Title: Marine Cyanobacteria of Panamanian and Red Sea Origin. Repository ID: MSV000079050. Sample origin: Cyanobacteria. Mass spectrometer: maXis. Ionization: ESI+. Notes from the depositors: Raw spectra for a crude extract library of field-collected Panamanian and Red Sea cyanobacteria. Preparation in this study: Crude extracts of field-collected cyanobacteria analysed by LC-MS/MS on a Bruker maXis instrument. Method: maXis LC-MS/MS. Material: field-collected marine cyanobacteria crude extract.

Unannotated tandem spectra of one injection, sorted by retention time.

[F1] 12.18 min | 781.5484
Vs (above 70% of base peak)	346.163
S (30-70%)	300.159	318.173	328.151	614.371	726.491
M (10-30%)	272.165	282.149	364.176	420.238	421.242	592.389	674.384	781.551

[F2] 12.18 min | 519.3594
Vs (above 70% of base peak)	519.366
W (below 10%)	189.165	262.247	314.152	407.242	408.249	419.234	497.310	517.389	517.454	517.508

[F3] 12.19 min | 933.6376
Vs (above 70% of base peak)	933.646
M (10-30%)	227.200	797.505	929.692	931.484	931.575
W (below 10%)	122.096	137.094	325.703	519.363	549.254	566.244	643.874	930.604

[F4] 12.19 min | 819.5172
Vs (above 70% of base peak)	819.520
S (30-70%)	146.115	816.556	816.613
M (10-30%)	421.186	497.312	647.376	678.423	723.427	756.526	759.504	777.513	815.587	817.568

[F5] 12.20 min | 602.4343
Vs (above 70% of base peak)	602.439
M (10-30%)	207.063	225.075	378.184	433.254	490.314	493.275	600.421
W (below 10%)	177.090	179.068	281.139	320.189	488.298	491.321

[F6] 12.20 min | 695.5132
Vs (above 70% of base peak)	320.149
S (30-70%)	256.133	274.144	302.137	506.348	528.330	640.454
M (10-30%)	228.135	246.152	292.157	376.211	394.224	588.347	693.506

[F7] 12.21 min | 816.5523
Vs (above 70% of base peak)	816.556
S (30-70%)	313.270	323.108	535.265	587.356	647.380	759.499	813.558	814.553
M (10-30%)	184.071	287.087	305.096	756.536	813.676

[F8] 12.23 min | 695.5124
Vs (above 70% of base peak)	320.150
S (30-70%)	246.149	256.133	274.145	292.156	302.139	394.222	506.349	528.330	588.351	640.457
M (10-30%)	228.140	416.203	695.502

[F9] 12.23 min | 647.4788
Vs (above 70% of base peak)	647.487
M (10-30%)	264.269	390.246	535.310	645.484
W (below 10%)	173.152	233.075	233.174	252.273	294.235	346.276	391.239	394.406	630.617

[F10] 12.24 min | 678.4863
Vs (above 70% of base peak)	320.149
S (30-70%)	228.138	246.148	256.134	274.145	394.224	506.348
M (10-30%)	173.061	187.078	284.128	302.138	303.139	321.151	376.210

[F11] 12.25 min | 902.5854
Vs (above 70% of base peak)	902.591
S (30-70%)	591.258	623.286	624.282	900.585
M (10-30%)	146.120	531.237	559.234	563.267	564.267	592.263	733.406	842.580	899.603

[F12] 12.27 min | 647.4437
Vs (above 70% of base peak)	647.450
M (10-30%)	535.325
W (below 10%)	264.267	293.062	314.315	390.242	405.186	423.199	424.201	517.310	536.326	538.347	644.545	645.539

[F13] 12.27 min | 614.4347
Vs (above 70% of base peak)	614.438
M (10-30%)	390.189	502.315
W (below 10%)	148.115	211.094	267.219	278.241	311.257	372.174	391.186	428.246	503.314	595.476	596.483

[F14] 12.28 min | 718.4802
Vs (above 70% of base peak)	718.487
S (30-70%)	659.470
M (10-30%)	264.271	265.272	361.245	536.515	546.348	547.341	607.329	658.461	698.550	699.556	715.528	716.455

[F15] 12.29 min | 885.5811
Vs (above 70% of base peak)	607.291	885.588
S (30-70%)	533.253	606.283	608.291
M (10-30%)	534.258	609.272	610.273
W (below 10%)	535.261	549.249	550.249	559.231	591.259	592.260

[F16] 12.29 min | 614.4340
Vs (above 70% of base peak)	614.440
M (10-30%)	502.312
W (below 10%)	316.114	372.180	390.189	391.188	428.241	429.242	446.254	503.315	505.336	558.373	560.397	597.523

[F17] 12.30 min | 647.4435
Vs (above 70% of base peak)	647.450
M (10-30%)	535.325
W (below 10%)	264.270	297.101	311.078	405.188	423.200	424.200	517.315	536.326	537.330	644.488	644.545	645.424

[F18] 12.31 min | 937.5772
Vs (above 70% of base peak)	937.588
M (10-30%)	659.363
W (below 10%)	146.117	167.102	313.271	519.289	660.365	661.363	681.347	775.530	920.589	933.534	933.597	934.599

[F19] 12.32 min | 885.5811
Vs (above 70% of base peak)	607.292	885.589
S (30-70%)	533.256	606.284	608.294
M (10-30%)	534.259	591.260	609.274
W (below 10%)	535.263	549.248	550.256	592.259	610.273

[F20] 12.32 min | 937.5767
Vs (above 70% of base peak)	937.587
M (10-30%)	659.364
W (below 10%)	146.117	204.140	313.275	591.505	614.438	615.426	660.366	681.347	775.532	873.571	933.596	934.596

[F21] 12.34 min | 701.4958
Vs (above 70% of base peak)	701.504
M (10-30%)	320.148	459.320	589.380
W (below 10%)	256.133	375.190	376.177	460.318	487.310	488.309	588.347	590.388	641.458	698.525

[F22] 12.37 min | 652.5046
Vs (above 70% of base peak)	652.512
S (30-70%)	649.458
M (10-30%)	648.456	650.458
W (below 10%)	264.266	279.080	297.091	376.320	430.137	440.732	537.322	632.627	650.537	650.971

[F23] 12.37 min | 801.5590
Vs (above 70% of base peak)	801.568
M (10-30%)	799.542
W (below 10%)	122.093	149.133	185.096	291.087	293.099	305.104	351.102	372.168	639.496	745.488	798.541	799.640

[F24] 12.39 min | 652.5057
Vs (above 70% of base peak)	652.511
M (10-30%)	649.456	650.461
W (below 10%)	163.077	202.071	264.266	283.292	297.099	371.244	536.323	539.349	585.477	632.623	648.457

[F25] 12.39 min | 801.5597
Vs (above 70% of base peak)	801.566
M (10-30%)	311.110	335.222	497.313	799.543
W (below 10%)	291.080	413.181	556.330	741.539	745.492	797.608	798.584	798.667	799.606

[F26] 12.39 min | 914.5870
Vs (above 70% of base peak)	914.595
S (30-70%)	639.280
M (10-30%)	289.115	333.096	351.111	579.263	742.449	802.532	854.574	855.582	857.608	912.652
W (below 10%)	856.590	911.733

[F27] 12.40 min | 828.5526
Vs (above 70% of base peak)	828.560
M (10-30%)	533.255	551.260	656.412	657.411	768.537	824.537	825.539	826.595
W (below 10%)	316.102	544.277	545.297	717.446	769.537

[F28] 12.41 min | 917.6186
Vs (above 70% of base peak)	917.625
S (30-70%)	914.591	915.605
M (10-30%)	333.094	351.105	565.245	579.260	580.266	639.279	640.281	854.575	857.612	858.614	914.656

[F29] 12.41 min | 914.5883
Vs (above 70% of base peak)	914.593
M (10-30%)	146.116	213.088	351.105	552.268	579.262	580.269	639.282	742.430	743.446	854.575	857.610	858.605	912.649

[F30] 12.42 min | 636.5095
Vs (above 70% of base peak)	636.515
M (10-30%)	633.423	633.478
W (below 10%)	135.114	175.110	347.166	425.352	503.226	542.449	618.571	633.574	634.420	634.498

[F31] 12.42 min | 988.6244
Vs (above 70% of base peak)	988.630
M (10-30%)	393.147	432.199	591.262	928.610	985.638	986.617
W (below 10%)	368.193	402.200	414.184	582.472	870.561	926.615	927.600

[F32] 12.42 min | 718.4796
Vs (above 70% of base peak)	718.484
S (30-70%)	715.595
M (10-30%)	228.139	247.056	265.072	282.097	313.226	334.193	348.146	506.347	507.351	658.465	659.455	715.530

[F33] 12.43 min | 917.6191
Vs (above 70% of base peak)	917.629
S (30-70%)	914.595	915.606
M (10-30%)	305.101	333.096	351.105	579.260	639.280	742.449	854.575	857.615	858.621	914.665
W (below 10%)	855.576

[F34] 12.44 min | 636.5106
Vs (above 70% of base peak)	636.518
M (10-30%)	633.446
W (below 10%)	125.101	323.356	335.266	347.187	521.221	527.400	535.244	616.489	633.591	634.412	634.542	634.602

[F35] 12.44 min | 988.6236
Vs (above 70% of base peak)	988.635
S (30-70%)	986.625
M (10-30%)	375.148	928.606
W (below 10%)	413.174	432.201	433.205	591.258	869.585	929.624	930.612	984.649	985.640	985.745

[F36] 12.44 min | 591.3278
Vs (above 70% of base peak)	591.334
M (10-30%)	535.271	563.338	589.480
W (below 10%)	309.233	313.277	334.244	433.197	433.228	435.252	521.807	575.504	588.496	589.421

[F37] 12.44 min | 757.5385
Vs (above 70% of base peak)	757.541
W (below 10%)	161.102	167.086	227.200	228.200	230.117	250.157	353.661	466.753	576.339	606.463	649.408	754.555	755.527

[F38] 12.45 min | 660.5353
Vs (above 70% of base peak)	552.356	660.540
S (30-70%)	153.091	325.234	380.213	440.228	492.331	497.219	601.282	603.286	658.497
M (10-30%)	452.300	533.264	547.316

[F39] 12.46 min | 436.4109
Vs (above 70% of base peak)	436.416
M (10-30%)	100.076	109.098	133.100	357.358	419.405
W (below 10%)	92.058	119.085	161.128	186.973	212.133	349.329	418.399	419.253

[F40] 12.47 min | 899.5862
Vs (above 70% of base peak)	899.599
M (10-30%)	559.239	563.264	591.258	592.264	623.284	840.567	842.576	843.585	897.594	897.619
W (below 10%)	285.108	367.136	839.567

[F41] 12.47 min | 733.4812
Vs (above 70% of base peak)	733.483
S (30-70%)	561.339
M (10-30%)	227.201	279.091	348.175	376.174	449.215	453.253	569.357	621.354	673.466	674.453	731.483	731.571

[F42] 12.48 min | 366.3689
Vs (above 70% of base peak)	366.372
M (10-30%)	349.347	350.355
W (below 10%)	93.070	107.087	121.099	161.143	170.196	195.209	240.225	254.248	261.263	304.273	331.332

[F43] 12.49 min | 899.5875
Vs (above 70% of base peak)	899.600
M (10-30%)	243.096	303.123	321.136	349.127	388.173	406.185	563.273	591.261	592.265	623.288	788.468	839.566	842.571

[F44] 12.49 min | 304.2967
Vs (above 70% of base peak)	304.299
M (10-30%)	91.055
W (below 10%)	212.245	213.234

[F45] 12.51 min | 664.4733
Vs (above 70% of base peak)	664.477
M (10-30%)	278.139	334.200	380.207	440.226	552.352	553.358	662.495
W (below 10%)	234.149	260.126	324.144	336.215	390.257	550.378

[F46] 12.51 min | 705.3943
Vs (above 70% of base peak)	535.269
S (30-70%)	536.271
M (10-30%)	705.400
W (below 10%)	227.200	262.146	327.174	336.209	340.357	438.285	439.289	537.271	550.408	702.513	703.494

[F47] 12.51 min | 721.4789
Vs (above 70% of base peak)	719.467	721.483
M (10-30%)	193.081	221.077	267.084	348.147	607.340	661.467	719.580
W (below 10%)	175.074	266.152	285.092	310.274	397.372

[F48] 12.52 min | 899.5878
Vs (above 70% of base peak)	591.262	623.283	899.596
S (30-70%)	349.129	360.180	406.187	563.266	564.259	592.259	624.283	730.442	842.578	844.570	897.626

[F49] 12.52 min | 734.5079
Vs (above 70% of base peak)	734.512
M (10-30%)	622.392
W (below 10%)	258.146	305.096	348.182	470.345	492.325	493.319	561.347	703.535	731.535	731.591	732.501	732.622

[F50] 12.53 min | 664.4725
Vs (above 70% of base peak)	664.478
S (30-70%)	662.493
M (10-30%)	278.139	324.140	334.202	380.207	440.228	552.351	661.460
W (below 10%)	234.148	262.146	396.239	550.370	553.353

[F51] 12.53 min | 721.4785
Vs (above 70% of base peak)	719.467	721.482
M (10-30%)	249.078	265.077	267.083	285.095	348.140
W (below 10%)	221.082	223.090	247.057	257.097	549.339	661.462	719.564

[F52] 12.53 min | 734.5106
Vs (above 70% of base peak)	734.510
M (10-30%)	622.382	623.390	731.499	731.581	732.495
W (below 10%)	52.924	323.109	380.196	520.322	521.310	672.475	732.543	732.563

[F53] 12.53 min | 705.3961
Vs (above 70% of base peak)	535.271
S (30-70%)	536.271	705.406
M (10-30%)	234.147	262.141	265.268	308.152	438.286	537.273	550.414	594.395	703.503
W (below 10%)	324.142	482.278

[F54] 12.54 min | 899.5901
Vs (above 70% of base peak)	842.574	899.596
S (30-70%)	349.128	367.141	388.171	406.183	531.248	563.269	591.257	623.290	624.281	843.570	845.529	897.627

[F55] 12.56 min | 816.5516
Vs (above 70% of base peak)	323.110	814.556	816.556
S (30-70%)	305.102	759.501	813.563
M (10-30%)	259.095	265.107	277.105	283.117	287.091	361.163	647.380	760.502

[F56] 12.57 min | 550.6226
Vs (above 70% of base peak)	550.627
S (30-70%)	532.472
M (10-30%)	262.252	298.345	514.459	533.476	534.492
W (below 10%)	163.148	252.233	263.259	280.264	468.468	516.465	548.524

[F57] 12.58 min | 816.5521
Vs (above 70% of base peak)	816.559
S (30-70%)	305.101	323.113	759.503	813.561	814.557
M (10-30%)	259.097	277.107	287.089	324.115	362.162	753.536	756.540	760.501

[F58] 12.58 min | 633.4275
Vs (above 70% of base peak)	633.431
M (10-30%)	535.258	630.509	631.440	631.571
W (below 10%)	167.079	203.178	465.246	521.311	522.311	536.281	621.836	630.336	631.395

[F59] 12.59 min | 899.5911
Vs (above 70% of base peak)	842.574	899.601
S (30-70%)	314.172	331.120	342.170	360.182	388.173	406.191	407.196	563.260	591.264	623.282	730.291	897.619

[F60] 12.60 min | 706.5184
Vs (above 70% of base peak)	706.526
M (10-30%)	334.129	352.138	370.148	436.268	438.284	482.273	594.400
W (below 10%)	234.150	306.134	428.249	595.400	703.503	704.505
